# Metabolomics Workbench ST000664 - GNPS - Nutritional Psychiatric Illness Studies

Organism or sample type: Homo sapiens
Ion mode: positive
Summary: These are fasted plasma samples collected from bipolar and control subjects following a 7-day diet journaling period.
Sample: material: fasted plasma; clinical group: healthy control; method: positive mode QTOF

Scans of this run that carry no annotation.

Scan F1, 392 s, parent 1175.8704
784.5818 100
785.5872 40
808.5801 31
758.5661 28
809.5862 16
782.5687 16
759.5704 16
184.0728 11
1175.8563 10
783.5679 9
807.5637 8
786.5869 7
806.5626 6

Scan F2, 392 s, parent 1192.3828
784.5832 100
808.5826 46
758.5660 45
782.5671 31
785.5838 11
184.0733 9
809.5844 7
783.5737 6
759.5711 5

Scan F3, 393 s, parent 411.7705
345.2098 100
319.1961 51
411.7735 35
321.2103 10
163.0152 9
295.1871 6
162.9463 5
125.0018 4
346.2236 4
86.0976 4

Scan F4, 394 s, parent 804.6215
746.5684 100
784.5836 90
184.0737 52
745.4775 28
621.4861 25
782.5723 18
783.5745 15
785.5801 7

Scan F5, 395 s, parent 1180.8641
784.5854 100
785.5881 52
758.5683 47
759.5687 28
1180.8604 9
184.0732 8
786.5848 4

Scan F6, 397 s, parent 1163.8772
784.5818 100
785.5817 52
758.5685 46
759.5784 30
184.0737 12
731.6021 9
753.5828 8
766.5651 5
734.5850 5
767.5685 5
809.5811 5
732.6041 4

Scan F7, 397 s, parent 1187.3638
784.5810 100
1187.3542 56
806.5630 48
772.5850 30
808.5746 24
785.5880 24
766.5694 16
758.5685 13
759.5730 11
807.5671 11
184.0714 9
782.5696 9
796.5891 8
797.5870 8
786.5942 6
831.5557 5
809.5781 4

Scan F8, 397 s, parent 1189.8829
784.5825 100
785.5862 88
810.5931 35
786.5887 31
809.5830 30
808.5843 28
806.5666 21
766.5734 19
811.5881 15
807.5687 15
184.0741 14
767.5703 11
796.5887 9
788.5468 7
792.5834 6
787.5786 6
811.6195 6
794.5810 4
760.5875 4
797.5912 4
793.5765 4
830.5837 4

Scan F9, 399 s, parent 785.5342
184.0733 100
185.0765 39
783.0614 14
125.0003 6

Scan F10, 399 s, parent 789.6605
731.6043 100
184.0734 28
730.4852 17
784.5859 5
772.5825 4

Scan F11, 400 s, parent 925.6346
731.6044 100
925.6323 21
184.0733 17

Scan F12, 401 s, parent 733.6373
184.0737 100
185.0766 31
186.0776 13
715.5996 5

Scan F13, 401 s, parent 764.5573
764.5510 100
579.5325 47
705.4794 19
756.5441 2
581.4872 2
184.0728 2
623.5034 2

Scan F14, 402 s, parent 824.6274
766.5720 100
184.0733 18

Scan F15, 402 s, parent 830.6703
772.5827 100
184.0735 11

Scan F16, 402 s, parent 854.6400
796.5822 100
854.6345 20
184.0735 11

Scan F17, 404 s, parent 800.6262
742.5726 100
184.0736 19

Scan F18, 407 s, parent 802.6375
744.5861 100
802.6311 26
184.0734 17

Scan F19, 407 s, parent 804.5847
804.5829 100
746.5881 18
184.0733 16
621.4866 2
745.4740 2
745.5991 2
760.5862 1
782.5692 1
478.3239 1

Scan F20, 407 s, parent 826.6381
768.5876 100
826.6365 16
184.0725 14

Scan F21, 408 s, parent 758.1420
184.0738 100
185.0764 4

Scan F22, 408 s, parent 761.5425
184.0735 100
185.0762 39
759.1432 22
125.0006 9
184.9633 6
497.3421 4
86.0984 4

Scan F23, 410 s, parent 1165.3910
760.5837 100
810.5959 48
761.5872 19
184.0741 9
762.5927 6
768.5902 6
782.5662 6
783.5662 5
808.5696 4
809.5787 4

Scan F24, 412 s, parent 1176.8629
760.5818 100
1176.8641 56
782.5648 43
761.5836 33
783.5659 23
810.5970 23
834.6002 21
832.5839 21
798.5993 16
811.6034 14
184.0746 13
833.5814 13
786.5950 10
784.5759 7
787.6024 6
799.6031 6
758.5688 5
808.5792 5

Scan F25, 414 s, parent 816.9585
758.5692 100
184.0736 35
757.5078 15
811.6121 11
633.5272 10
812.6031 6
810.6140 6
786.5946 6
806.5800 5
759.5754 5
788.5973 5
798.6429 5
810.5866 4

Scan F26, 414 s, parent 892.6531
834.5990 100
892.6514 20
184.0736 10

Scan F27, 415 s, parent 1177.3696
786.5981 100
810.6015 81
760.5818 61
1177.3690 52
782.5630 48
758.5674 35
811.6023 30
783.5695 24
184.0728 23
808.5652 23
808.5943 22
761.5876 17
787.6089 17
832.5684 10
757.6171 9
834.5797 9
809.6014 8
784.5873 8
749.5087 8
784.5617 7
748.5628 7
759.5710 6
746.5972 6
625.5258 5
760.6418 5
788.6158 5
772.5991 5
734.5790 5

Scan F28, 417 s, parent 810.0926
184.0733 100
807.9955 11
125.0001 6
524.3703 4
808.5742 4

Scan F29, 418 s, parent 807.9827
787.6024 100
786.5999 87
184.0737 42
788.6063 28
185.0759 5
749.5060 5

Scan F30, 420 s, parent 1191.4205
786.5972 100
810.5969 50
787.5996 17
809.5764 11
808.5733 11
184.0728 6
811.6008 6

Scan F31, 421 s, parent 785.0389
184.0733 100
185.0773 9
760.5817 6
782.5583 6

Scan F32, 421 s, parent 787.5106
184.0733 100
185.0760 36
785.0732 23
125.0006 9
184.9631 7
525.3725 5

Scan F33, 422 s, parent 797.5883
786.5994 100
184.0739 66
787.6019 13
749.5070 13
625.5150 10
185.0773 7
788.6096 5
789.6071 5

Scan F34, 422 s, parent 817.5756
817.5765 100
759.5715 29
184.0739 7
506.3608 5
786.5992 4
502.3268 4
526.3306 3
810.5908 3
675.4418 3
603.5316 2
758.5644 2
758.5190 2
788.6154 2
812.6216 2
627.5439 1
809.5784 1
814.9977 1
634.5352 1

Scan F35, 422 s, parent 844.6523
786.5969 100
844.6503 13
184.0734 11

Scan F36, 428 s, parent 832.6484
774.5982 100
773.5067 15
649.5153 12
184.0737 12

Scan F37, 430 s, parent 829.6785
829.6744 100
184.0734 24
771.6105 16
812.6151 3
811.6689 1

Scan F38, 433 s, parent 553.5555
535.5282 100
265.2733 76
264.2700 72
517.5189 23
283.2841 13
282.2809 12
252.2695 8
253.2729 8
505.5173 7

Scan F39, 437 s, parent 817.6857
759.6345 100
817.6780 34
184.0734 27
758.5175 6
759.5576 5

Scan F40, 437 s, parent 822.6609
764.6067 100
184.0736 29
763.6037 13

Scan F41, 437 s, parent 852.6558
794.6045 100
852.6525 20
184.0739 11

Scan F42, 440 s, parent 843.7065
785.6481 100
184.0728 18
785.5802 4

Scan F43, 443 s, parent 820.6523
762.5981 100
184.0740 18

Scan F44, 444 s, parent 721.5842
580.5358 100
579.5343 12

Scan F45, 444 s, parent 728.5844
337.2749 100
392.2936 52
587.5399 33
460.2803 8
339.2897 5
307.3004 5

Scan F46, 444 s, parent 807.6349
807.6304 100
748.5559 26
624.5665 14
184.0743 2
579.5292 1

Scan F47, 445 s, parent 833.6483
833.6469 100
774.5739 24
650.5839 14
775.6162 3

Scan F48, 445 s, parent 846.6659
788.6117 100
846.6547 23
184.0739 12

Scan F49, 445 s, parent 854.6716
796.6183 100
854.6692 15
184.0738 12

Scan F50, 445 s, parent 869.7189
811.6633 100
184.0739 17
869.7176 14

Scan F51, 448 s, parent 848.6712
790.6208 100
184.0737 21
789.6156 13
